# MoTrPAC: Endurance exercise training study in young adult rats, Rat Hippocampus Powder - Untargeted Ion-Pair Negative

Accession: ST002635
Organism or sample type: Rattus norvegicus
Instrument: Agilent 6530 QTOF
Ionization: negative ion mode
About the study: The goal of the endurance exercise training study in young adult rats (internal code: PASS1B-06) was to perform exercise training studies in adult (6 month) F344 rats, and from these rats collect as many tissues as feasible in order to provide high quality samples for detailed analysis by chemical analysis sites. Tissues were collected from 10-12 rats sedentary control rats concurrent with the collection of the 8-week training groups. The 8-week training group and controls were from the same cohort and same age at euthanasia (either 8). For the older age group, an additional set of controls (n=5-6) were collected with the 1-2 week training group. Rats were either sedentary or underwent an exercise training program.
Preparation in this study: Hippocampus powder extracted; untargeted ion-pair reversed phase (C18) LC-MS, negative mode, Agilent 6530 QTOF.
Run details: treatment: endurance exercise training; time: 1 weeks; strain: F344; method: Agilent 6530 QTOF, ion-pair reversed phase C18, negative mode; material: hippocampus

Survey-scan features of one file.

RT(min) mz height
13.75 699.026 1.5e3
13.75 857.063 1.4e3
13.75 835.568 1.4e3
13.75 925.073 1.3e3
13.75 884.075 1.1e3
13.77 838.544 4.6e3
13.77 141.017 4.4e3
13.77 525.344 3.3e3
13.77 995.659 1.9e3
13.77 953.046 1.9e3
13.77 804.526 1.8e3
13.77 703.028 1.7e3
13.77 671.025 1.6e3
13.77 798.045 1.5e3
13.77 758.053 1.4e3
13.77 903.051 1.4e3
13.77 894.067 1.4e3
13.77 740.051 1.2e3
13.77 882.088 1.1e3
13.77 832.593 1.1e3
13.79 796.498 2.5e3
13.79 782.480 2.0e3
13.79 673.025 1.9e3
13.79 828.061 1.6e3
13.79 743.030 1.6e3
13.79 754.057 1.6e3
13.79 776.056 1.6e3
13.79 834.053 1.6e3
13.79 848.071 1.5e3
13.79 870.069 1.5e3
13.79 567.390 1.4e3
13.79 858.067 1.4e3
13.79 712.413 1.3e3
13.79 850.065 1.3e3
13.79 589.024 1.2e3
13.79 932.070 1.0e3
13.80 687.018 2.0e3
13.80 781.039 1.9e3
13.80 760.045 1.7e3
13.80 717.025 1.7e3
13.80 796.047 1.7e3
13.80 684.038 1.5e3
13.80 874.054 1.3e3
13.80 682.026 1.1e3
13.80 895.053 1.1e3
13.80 935.053 9.9e2
13.82 237.116 3.5e3
13.82 818.060 2.2e3
13.82 822.059 1.9e3
13.82 707.028 1.7e3
13.82 832.062 1.6e3
13.82 784.052 1.5e3
13.82 792.055 1.5e3
13.82 902.053 1.3e3
13.82 860.064 1.2e3
13.82 922.067 1.1e3
13.82 917.060 1.1e3
13.82 890.070 1.1e3
13.84 486.876 2.6e3
13.84 401.899 2.5e3
13.84 501.322 1.8e3
13.84 735.042 1.7e3
13.84 732.040 1.7e3
13.84 814.058 1.5e3
13.84 770.053 1.5e3
13.84 846.070 1.4e3
13.84 659.022 1.4e3
13.84 859.043 1.4e3
13.84 772.057 1.3e3
13.84 903.065 1.2e3
13.84 911.057 1.1e3
13.85 496.309 1.9e3
13.85 802.057 1.5e3
13.85 683.019 1.5e3
13.85 820.061 1.4e3
13.85 758.038 1.3e3
13.85 776.045 1.3e3
13.85 722.046 1.3e3
13.85 641.027 1.2e3
13.85 689.028 1.1e3
13.85 1159.061 1.1e3
13.85 696.040 1.1e3
13.87 826.786 4.0e3
13.87 679.019 1.7e3
13.87 514.360 1.6e3
13.87 798.059 1.5e3
13.87 715.031 1.5e3
13.87 893.049 1.4e3
13.87 856.061 1.4e3
13.87 813.037 1.3e3
13.87 698.036 1.3e3
13.87 901.054 1.2e3
13.87 920.059 1.1e3
13.87 115.921 1.1e3
13.87 863.062 1.1e3
13.89 854.056 1.5e3
13.89 807.047 1.4e3
13.89 910.073 1.3e3
13.89 716.044 1.1e3
13.89 1179.042 1.0e3
